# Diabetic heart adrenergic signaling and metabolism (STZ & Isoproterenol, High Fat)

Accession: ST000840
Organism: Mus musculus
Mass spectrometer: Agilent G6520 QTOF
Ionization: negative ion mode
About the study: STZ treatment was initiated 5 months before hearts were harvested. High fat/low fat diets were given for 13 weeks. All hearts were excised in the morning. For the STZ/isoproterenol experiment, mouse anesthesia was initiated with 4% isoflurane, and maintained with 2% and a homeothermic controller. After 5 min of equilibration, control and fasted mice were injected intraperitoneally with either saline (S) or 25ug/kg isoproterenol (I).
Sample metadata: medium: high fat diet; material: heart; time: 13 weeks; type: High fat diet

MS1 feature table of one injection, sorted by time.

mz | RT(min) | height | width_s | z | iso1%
761.547 | 6.55 | 8.6e2 | 5 | - | -
243.040 | 6.57 | 9.1e2 | 7 | - | -
671.439 | 6.60 | 1.9e3 | 84 | - | -
857.489 | 6.60 | 1.1e3 | 25 | - | -
853.533 | 6.62 | 1.1e3 | 11 | - | -
846.569 | 6.64 | 3.9e3 | 87 | - | -
141.082 | 6.64 | 1.2e3 | 23 | - | -
681.587 | 6.64 | 8.8e2 | 14 | - | -
698.457 | 6.65 | 3.2e3 | 80 | - | -
806.529 | 6.67 | 1.2e3 | 18 | - | -
842.931 | 6.67 | 8.9e2 | 11 | - | -
292.056 | 6.69 | 1.0e3 | 35 | - | -
359.097 | 6.69 | 9.2e2 | 7 | - | -
1009.003 | 6.69 | 8.4e2 | 47 | - | -
757.521 | 6.70 | 1.9e3 | 63 | - | -
814.517 | 6.70 | 1.5e3 | 42 | - | -
730.444 | 6.70 | 1.2e3 | 10 | - | -
770.484 | 6.72 | 4.3e3 | 63 | - | -
759.492 | 6.72 | 9.4e2 | 26 | - | -
872.590 | 6.74 | 1.5e3 | 64 | 1 | 57
684.567 | 6.74 | 1.3e3 | 52 | - | -
726.482 | 6.74 | 1.3e3 | 60 | - | -
465.144 | 6.74 | 9.4e2 | 8 | - | -
795.502 | 6.77 | 4.5e3 | 74 | - | -
645.276 | 6.77 | 3.5e3 | 29 | 1 | 35
258.908 | 6.77 | 1.0e3 | 40 | - | -
697.452 | 6.79 | 4.4e3 | 84 | - | -
764.496 | 6.79 | 1.2e3 | 54 | - | -
291.146 | 6.79 | 8.5e2 | 6 | - | -
208.056 | 6.80 | 1.0e3 | 14 | - | -
683.564 | 6.82 | 1.4e3 | 27 | - | -
853.542 | 6.82 | 1.3e3 | 12 | - | -
871.576 | 6.85 | 2.2e3 | 56 | - | -
163.029 | 6.85 | 2.1e3 | 43 | - | -
129.083 | 6.87 | 9.9e2 | 19 | - | -
756.520 | 6.89 | 3.5e3 | 80 | - | -
854.525 | 6.89 | 9.8e2 | 43 | - | -
672.441 | 6.89 | 9.1e2 | 70 | - | -
882.498 | 6.90 | 9.3e2 | 11 | - | -
643.261 | 6.92 | 4.1e3 | 31 | 1 | 42
623.286 | 6.92 | 1.2e3 | 39 | 1 | 33
699.461 | 6.92 | 1.1e3 | 81 | - | -
247.029 | 6.92 | 9.3e2 | 15 | - | -
821.514 | 6.94 | 3.8e3 | 67 | - | -
145.077 | 6.94 | 2.8e3 | 19 | - | -
806.524 | 6.94 | 9.0e2 | 14 | - | -
227.188 | 6.95 | 1.1e3 | 22 | - | -
341.154 | 6.95 | 1.1e3 | 21 | - | -
824.543 | 6.97 | 2.8e3 | 58 | 1 | 54
937.594 | 6.97 | 2.0e3 | 48 | - | -
826.523 | 6.99 | 3.2e3 | 116 | - | -
800.508 | 6.99 | 1.9e3 | 73 | 1 | 67
769.525 | 6.99 | 1.4e3 | 51 | - | -
783.533 | 6.99 | 1.0e3 | 45 | - | -
806.514 | 6.99 | 9.1e2 | 20 | - | -
723.467 | 7.00 | 1.9e3 | 91 | 1 | 73
838.522 | 7.00 | 1.0e3 | 57 | - | -
822.522 | 7.02 | 2.1e3 | 56 | - | -
240.009 | 7.02 | 1.3e3 | 48 | - | -
157.112 | 7.02 | 1.0e3 | 26 | - | -
693.419 | 7.02 | 9.0e2 | 65 | - | -
938.596 | 7.04 | 1.4e3 | 50 | 1 | 50
621.575 | 7.04 | 1.0e3 | 61 | - | -
253.984 | 7.04 | 8.4e2 | 27 | - | -
677.219 | 7.05 | 4.2e3 | 25 | 1 | 37
357.204 | 7.07 | 1.4e3 | 7 | - | -
852.538 | 7.09 | 2.5e3 | 100 | - | -
782.533 | 7.09 | 1.9e3 | 81 | - | -
641.245 | 7.09 | 1.8e3 | 25 | - | -
796.507 | 7.09 | 1.6e3 | 69 | - | -
878.541 | 7.09 | 9.9e2 | 11 | - | -
803.521 | 7.09 | 9.7e2 | 28 | - | -
329.224 | 7.10 | 2.1e3 | 57 | 1 | 33
392.177 | 7.12 | 2.3e3 | 18 | 1 | 28
693.193 | 7.12 | 1.2e3 | 15 | - | -
853.546 | 7.14 | 1.4e3 | 19 | - | -
814.519 | 7.15 | 1.4e3 | 50 | - | -
657.250 | 7.17 | 2.9e3 | 22 | 1 | 33
465.136 | 7.17 | 1.1e3 | 19 | - | -
220.107 | 7.17 | 1.0e3 | 26 | - | -
963.607 | 7.19 | 1.4e3 | 33 | 1 | 67
783.535 | 7.19 | 1.1e3 | 27 | - | -
159.092 | 7.20 | 3.9e3 | 18 | - | -
238.011 | 7.22 | 3.7e3 | 48 | - | -
802.521 | 7.22 | 2.1e3 | 90 | 1 | 46
827.526 | 7.22 | 1.6e3 | 110 | - | -
183.092 | 7.23 | 9.4e2 | 6 | - | -
806.529 | 7.23 | 8.7e2 | 14 | - | -
305.233 | 7.25 | 1.2e3 | 28 | - | -
183.004 | 7.27 | 2.0e3 | 15 | - | -
659.251 | 7.27 | 1.3e3 | 22 | 1 | 38
202.036 | 7.28 | 3.2e3 | 51 | - | -
752.516 | 7.30 | 1.8e3 | 91 | - | -
183.998 | 7.30 | 1.7e3 | 16 | - | -
247.027 | 7.30 | 1.1e3 | 12 | - | -
744.501 | 7.32 | 1.3e3 | 17 | - | -
759.486 | 7.32 | 1.3e3 | 45 | - | -
305.229 | 7.32 | 1.2e3 | 29 | - | -
242.065 | 7.32 | 1.2e3 | 18 | - | -
149.977 | 7.33 | 4.3e3 | 16 | - | -
